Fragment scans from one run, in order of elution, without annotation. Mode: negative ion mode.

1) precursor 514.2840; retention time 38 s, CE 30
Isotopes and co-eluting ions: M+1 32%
<pre>
514.2844/100
</pre>

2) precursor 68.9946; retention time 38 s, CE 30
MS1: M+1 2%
<pre>
51.0059/6
55.2677/1
62.1540/1
67.0025/1
68.9947/100
</pre>

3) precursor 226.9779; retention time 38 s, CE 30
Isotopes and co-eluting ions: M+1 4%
<pre>
68.9946/25
112.9845/100
</pre>

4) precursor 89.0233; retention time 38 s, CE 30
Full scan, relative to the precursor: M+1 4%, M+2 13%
<pre>
53.9386/1
62.0024/1
71.0127/2
87.0076/2
89.0233/100
</pre>

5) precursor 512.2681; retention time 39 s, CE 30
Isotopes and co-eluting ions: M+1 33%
<pre>
512.2686/100
</pre>

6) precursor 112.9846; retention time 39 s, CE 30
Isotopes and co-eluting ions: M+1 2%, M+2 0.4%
<pre>
68.9946/100
112.9845/8
</pre>

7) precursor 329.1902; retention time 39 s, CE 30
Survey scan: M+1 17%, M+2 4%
<pre>
63.9612/9
124.0060/8
181.2078/8
229.8687/9
239.0065/8
246.9400/31
251.2122/19
254.9067/7
268.9217/19
283.2029/8
288.2089/7
298.1634/8
314.8742/8
329.1905/100
</pre>

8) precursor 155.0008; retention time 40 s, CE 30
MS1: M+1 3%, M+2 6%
<pre>
59.0127/100
60.9860/5
68.9947/4
112.9846/16
136.9357/3
</pre>

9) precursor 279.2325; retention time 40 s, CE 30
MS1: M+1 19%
<pre>
197.1540/1
279.2326/100
</pre>

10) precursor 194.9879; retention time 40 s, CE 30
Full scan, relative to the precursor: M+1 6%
<pre>
59.0127/3
68.9946/23
99.0053/2
101.0010/34
112.9845/100
176.9285/9
</pre>

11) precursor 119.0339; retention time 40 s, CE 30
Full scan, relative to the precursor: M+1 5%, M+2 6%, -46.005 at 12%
<pre>
52.9335/25
59.0127/100
61.9872/90
91.0289/27
101.9230/48
</pre>

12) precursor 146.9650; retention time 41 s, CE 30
<pre>
61.9872/100
146.9649/2
</pre>

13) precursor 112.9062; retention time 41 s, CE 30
<pre>
68.9947/100
</pre>

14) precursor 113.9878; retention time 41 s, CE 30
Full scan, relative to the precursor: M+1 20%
<pre>
68.9946/100
69.9980/96
113.9879/14
</pre>

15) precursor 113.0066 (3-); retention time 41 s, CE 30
<pre>
68.9947/100
</pre>

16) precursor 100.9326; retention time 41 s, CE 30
<pre>
59.0127/21
100.9325/100
</pre>

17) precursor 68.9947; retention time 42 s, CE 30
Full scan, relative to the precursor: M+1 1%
<pre>
51.0058/2
51.2328/1
52.8683/1
66.0369/1
68.9947/100
</pre>

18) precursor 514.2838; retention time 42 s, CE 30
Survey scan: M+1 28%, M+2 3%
<pre>
226.9641/1
514.2843/100
</pre>

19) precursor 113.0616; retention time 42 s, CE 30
<pre>
68.9946/100
</pre>

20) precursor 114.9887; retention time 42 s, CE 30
<pre>
68.9946/100
69.9979/4
97.9301/2
114.9887/8
</pre>

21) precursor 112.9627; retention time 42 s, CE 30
<pre>
68.9946/100
</pre>

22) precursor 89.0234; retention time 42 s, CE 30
<pre>
60.9920/1
61.8843/1
62.0025/1
71.0127/2
87.0078/2
89.0234/100
</pre>

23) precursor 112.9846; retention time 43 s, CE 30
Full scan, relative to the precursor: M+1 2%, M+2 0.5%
<pre>
68.9575/2
68.9946/100
112.9845/7
</pre>

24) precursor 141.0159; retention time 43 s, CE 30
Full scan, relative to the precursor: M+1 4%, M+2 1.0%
<pre>
59.0128/100
141.0197/15
</pre>

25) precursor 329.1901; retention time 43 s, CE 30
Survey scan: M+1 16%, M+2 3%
<pre>
61.9872/16
75.8869/8
89.0076/9
124.0065/21
155.1537/10
229.1323/11
238.7707/10
246.9400/35
251.2133/24
268.9218/22
300.0567/14
314.8727/13
329.1916/100
</pre>

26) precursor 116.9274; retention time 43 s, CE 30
<pre>
99.9247/11
116.9275/100
</pre>

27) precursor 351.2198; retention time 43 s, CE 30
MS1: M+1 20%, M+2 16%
<pre>
79.9563/10
121.0284/4
124.0063/2
255.2327/68
268.9221/3
269.2120/14
269.2475/3
271.0974/32
273.1947/62
274.8808/4
292.8915/3
307.1815/3
332.8443/3
351.2177/100
</pre>

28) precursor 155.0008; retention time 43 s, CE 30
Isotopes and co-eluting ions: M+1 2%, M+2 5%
<pre>
59.0127/100
60.9860/2
112.9846/7
136.9357/3
</pre>

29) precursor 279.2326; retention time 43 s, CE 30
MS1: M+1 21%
<pre>
278.9309/1
279.1581/2
279.2328/100
</pre>

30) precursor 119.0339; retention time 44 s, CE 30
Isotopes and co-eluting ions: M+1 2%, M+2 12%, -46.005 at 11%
<pre>
57.9607/32
59.0127/100
61.9831/30
61.9873/85
84.8780/35
104.0906/36
</pre>

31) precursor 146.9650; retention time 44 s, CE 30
<pre>
61.9872/100
146.9650/3
</pre>

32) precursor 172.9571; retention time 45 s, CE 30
<pre>
154.9464/100
172.9571/14
</pre>

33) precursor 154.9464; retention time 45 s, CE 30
<pre>
59.0127/100
112.9845/3
136.9357/2
154.9464/39
</pre>

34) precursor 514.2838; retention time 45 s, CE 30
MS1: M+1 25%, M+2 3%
<pre>
514.2842/100
</pre>

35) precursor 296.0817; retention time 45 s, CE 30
<pre>
59.0128/3
61.9872/11
134.0463/88
188.1111/4
235.9198/11
236.1269/3
277.8766/100
296.0820/8
</pre>

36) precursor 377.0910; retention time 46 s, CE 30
<pre>
61.9873/100
96.9592/24
124.0065/23
221.1543/30
236.1051/51
270.2072/11
274.8806/35
277.8764/20
281.2484/10
282.2520/44
292.8916/33
295.8867/14
314.8736/29
317.8697/25
</pre>

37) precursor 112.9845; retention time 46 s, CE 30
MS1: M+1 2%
<pre>
68.9946/100
112.9845/8
</pre>

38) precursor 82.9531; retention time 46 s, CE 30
<pre>
66.9581/4
82.9530/100
</pre>

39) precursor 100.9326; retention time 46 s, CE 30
<pre>
57.0335/1
59.0127/10
73.0283/1
100.9326/100
</pre>

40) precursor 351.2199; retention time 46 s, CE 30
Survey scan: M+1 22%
<pre>
79.9563/5
80.9641/1
96.9589/2
151.0390/1
255.2328/45
269.2122/7
269.2479/2
271.0974/8
271.1335/3
273.1947/42
274.8806/2
292.8907/2
332.8450/2
351.2177/100
</pre>

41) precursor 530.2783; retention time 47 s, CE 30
<pre>
70.8882/4
72.0366/5
79.9563/4
103.0406/4
226.8698/5
226.8828/11
250.2163/4
300.0620/7
452.3564/8
511.2368/4
530.2796/100
</pre>

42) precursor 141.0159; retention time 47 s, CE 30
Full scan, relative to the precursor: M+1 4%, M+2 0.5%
<pre>
59.0127/100
141.0198/13
</pre>

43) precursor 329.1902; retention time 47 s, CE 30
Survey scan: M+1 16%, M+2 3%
<pre>
59.0128/9
61.9872/10
65.0160/8
124.0063/14
158.1897/8
203.1272/10
224.0541/11
228.8251/20
246.9409/11
251.2126/28
329.1921/100
</pre>

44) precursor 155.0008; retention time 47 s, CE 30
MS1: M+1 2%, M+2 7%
<pre>
59.0127/100
112.9846/2
136.9358/4
</pre>

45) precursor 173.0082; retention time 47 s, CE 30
<pre>
154.9465/100
</pre>

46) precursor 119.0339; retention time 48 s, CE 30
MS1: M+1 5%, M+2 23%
<pre>
59.0127/100
61.9871/34
85.8829/39
90.0051/33
96.0514/33
96.1234/30
115.9550/34
</pre>

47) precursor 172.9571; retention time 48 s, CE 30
<pre>
154.9465/100
172.9571/14
</pre>

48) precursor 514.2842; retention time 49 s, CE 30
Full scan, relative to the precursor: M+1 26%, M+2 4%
<pre>
514.2844/100
</pre>

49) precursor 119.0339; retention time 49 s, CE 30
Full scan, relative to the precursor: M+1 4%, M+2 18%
<pre>
61.9873/18
77.0385/28
79.9563/100
93.0335/34
94.0289/20
</pre>

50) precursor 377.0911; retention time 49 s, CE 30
<pre>
61.9872/96
96.9590/82
112.9846/17
124.0064/79
166.0174/15
236.1049/25
274.8807/34
277.8763/58
281.2488/23
282.2515/64
292.8909/30
295.8866/33
314.8733/100
317.8688/63
</pre>

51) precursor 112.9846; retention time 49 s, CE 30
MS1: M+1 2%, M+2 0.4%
<pre>
68.9946/100
112.9845/7
</pre>

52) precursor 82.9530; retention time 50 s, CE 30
<pre>
66.9581/4
82.9531/100
</pre>

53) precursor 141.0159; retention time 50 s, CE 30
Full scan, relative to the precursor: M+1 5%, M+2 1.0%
<pre>
59.0127/100
60.4646/2
123.4489/2
141.0198/11
</pre>

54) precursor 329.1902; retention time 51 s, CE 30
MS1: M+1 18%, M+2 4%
<pre>
59.0128/9
61.9873/12
73.0819/8
85.8849/9
106.9801/9
124.0064/19
251.2136/34
292.3379/9
300.0380/14
329.1946/100
</pre>

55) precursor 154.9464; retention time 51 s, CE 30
<pre>
59.0127/100
136.9358/3
154.9465/46
</pre>

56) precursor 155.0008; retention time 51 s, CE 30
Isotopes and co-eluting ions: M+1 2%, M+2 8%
<pre>
59.0127/100
136.9359/3
</pre>

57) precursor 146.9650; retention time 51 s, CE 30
<pre>
57.9745/25
61.9872/100
146.9649/3
</pre>

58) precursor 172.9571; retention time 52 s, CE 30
<pre>
154.9465/100
172.9572/14
</pre>

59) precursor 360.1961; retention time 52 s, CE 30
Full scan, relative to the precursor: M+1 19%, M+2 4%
<pre>
333.1851/100
</pre>

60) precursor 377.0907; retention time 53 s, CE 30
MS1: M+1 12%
<pre>
57.9745/22
61.9872/100
96.9590/52
124.0063/66
236.1050/12
274.8806/68
277.8763/29
282.2517/17
292.8914/60
293.0634/35
295.8869/23
296.2301/10
314.8732/59
317.8696/39
</pre>

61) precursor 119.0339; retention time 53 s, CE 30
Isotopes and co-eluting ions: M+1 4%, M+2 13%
<pre>
59.0127/84
61.9873/100
101.9229/43
</pre>

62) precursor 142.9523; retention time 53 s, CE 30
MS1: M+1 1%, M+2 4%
<pre>
57.9746/100
59.0128/6
61.0170/3
61.9873/5
71.0128/4
99.0077/3
99.0807/2
116.0245/3
124.9871/4
125.0597/4
</pre>

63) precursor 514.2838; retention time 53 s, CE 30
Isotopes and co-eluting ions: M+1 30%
<pre>
61.9872/1
232.9242/1
435.8059/1
514.2842/100
</pre>

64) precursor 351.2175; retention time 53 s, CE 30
<pre>
59.0127/2
96.9591/4
172.9577/1
255.2327/16
269.2121/4
269.2482/1
271.0613/3
273.1947/25
274.8806/2
292.8902/2
307.1827/1
332.8440/1
333.2072/1
351.2178/100
</pre>

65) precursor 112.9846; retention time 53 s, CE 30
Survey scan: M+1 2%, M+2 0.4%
<pre>
68.9946/100
112.9845/7
</pre>

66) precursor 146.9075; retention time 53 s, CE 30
<pre>
57.9746/22
61.9873/100
146.9074/40
</pre>

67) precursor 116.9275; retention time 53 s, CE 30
<pre>
73.0284/1
99.9248/11
116.9276/100
</pre>

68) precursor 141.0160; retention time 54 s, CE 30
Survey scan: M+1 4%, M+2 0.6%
<pre>
59.0127/100
141.0199/16
</pre>

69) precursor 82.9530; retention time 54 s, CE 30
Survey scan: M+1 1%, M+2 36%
<pre>
66.9581/4
82.9531/100
</pre>

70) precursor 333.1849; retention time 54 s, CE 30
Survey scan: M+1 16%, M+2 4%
<pre>
80.9641/4
296.8621/1
314.8734/12
315.8727/1
333.1852/100
</pre>

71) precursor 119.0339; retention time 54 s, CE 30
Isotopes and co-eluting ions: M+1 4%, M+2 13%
<pre>
61.9872/34
63.9614/9
77.0386/14
79.0682/8
79.9563/100
93.0338/12
94.0286/14
</pre>

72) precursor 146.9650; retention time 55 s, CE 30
<pre>
57.9745/16
61.9872/100
</pre>

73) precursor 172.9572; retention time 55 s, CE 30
<pre>
154.9465/100
172.9571/14
</pre>

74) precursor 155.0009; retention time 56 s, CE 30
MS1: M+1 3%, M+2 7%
<pre>
59.0127/100
136.9357/2
</pre>

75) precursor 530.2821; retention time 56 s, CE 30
<pre>
61.9871/11
64.0221/5
137.9894/5
264.1577/12
265.1607/7
467.7259/6
516.3080/6
520.9368/6
530.2817/100
</pre>

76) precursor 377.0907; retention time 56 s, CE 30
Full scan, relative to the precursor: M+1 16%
<pre>
61.9872/100
96.9590/40
124.0064/45
194.9395/12
236.1045/9
261.9064/7
274.8808/67
277.8765/18
282.2514/6
292.8916/51
293.0641/6
295.8887/10
314.8735/32
317.8691/17
</pre>

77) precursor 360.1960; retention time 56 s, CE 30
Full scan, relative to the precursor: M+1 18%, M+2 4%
<pre>
61.9872/9
333.1852/100
</pre>

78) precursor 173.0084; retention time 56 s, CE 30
<pre>
154.9465/100
</pre>

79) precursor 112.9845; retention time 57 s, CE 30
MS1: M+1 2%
<pre>
68.9946/100
112.9845/7
</pre>

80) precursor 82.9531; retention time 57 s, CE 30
<pre>
66.9581/4
82.9531/100
</pre>

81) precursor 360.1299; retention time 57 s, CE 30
<pre>
61.9872/14
333.1850/100
</pre>

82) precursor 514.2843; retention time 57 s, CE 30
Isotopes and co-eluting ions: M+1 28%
<pre>
513.5282/1
514.2841/100
</pre>

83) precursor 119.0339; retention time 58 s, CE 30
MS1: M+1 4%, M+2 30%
<pre>
59.0127/100
61.9872/81
69.9822/24
101.9231/51
</pre>

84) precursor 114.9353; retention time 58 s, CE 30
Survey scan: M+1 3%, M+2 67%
<pre>
68.9947/1
97.9303/1
114.9353/100
</pre>

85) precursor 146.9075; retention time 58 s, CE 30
<pre>
57.9746/13
61.9873/100
146.9075/28
</pre>

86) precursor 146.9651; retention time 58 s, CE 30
<pre>
57.9745/15
61.9872/100
</pre>

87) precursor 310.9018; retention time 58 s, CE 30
<pre>
61.9873/3
232.9246/2
274.8810/100
292.8915/57
</pre>

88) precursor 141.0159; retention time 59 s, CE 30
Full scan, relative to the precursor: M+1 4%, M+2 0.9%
<pre>
58.9834/3
59.0127/100
141.0198/17
</pre>

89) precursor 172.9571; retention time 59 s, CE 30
<pre>
154.9464/100
172.9571/14
</pre>

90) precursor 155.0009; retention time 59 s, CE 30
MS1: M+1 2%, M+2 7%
<pre>
59.0127/100
136.9358/2
</pre>

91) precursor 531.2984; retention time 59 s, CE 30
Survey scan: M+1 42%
<pre>
61.9873/60
75.9933/39
99.8549/35
122.9751/50
158.1899/37
160.1985/40
217.2294/44
227.8797/100
264.1573/63
264.8554/36
265.1613/58
300.0373/69
</pre>

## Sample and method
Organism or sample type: Mus musculus
MS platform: Thermo Q Exactive HF-X Orbitrap
Genotype: hepatic Pptc7 knockout
Material: Liver
Treatment: fasting 18 h
Extract: acetonitrile/methanol/water 4/4/2
Method: HILIC negative mode
Data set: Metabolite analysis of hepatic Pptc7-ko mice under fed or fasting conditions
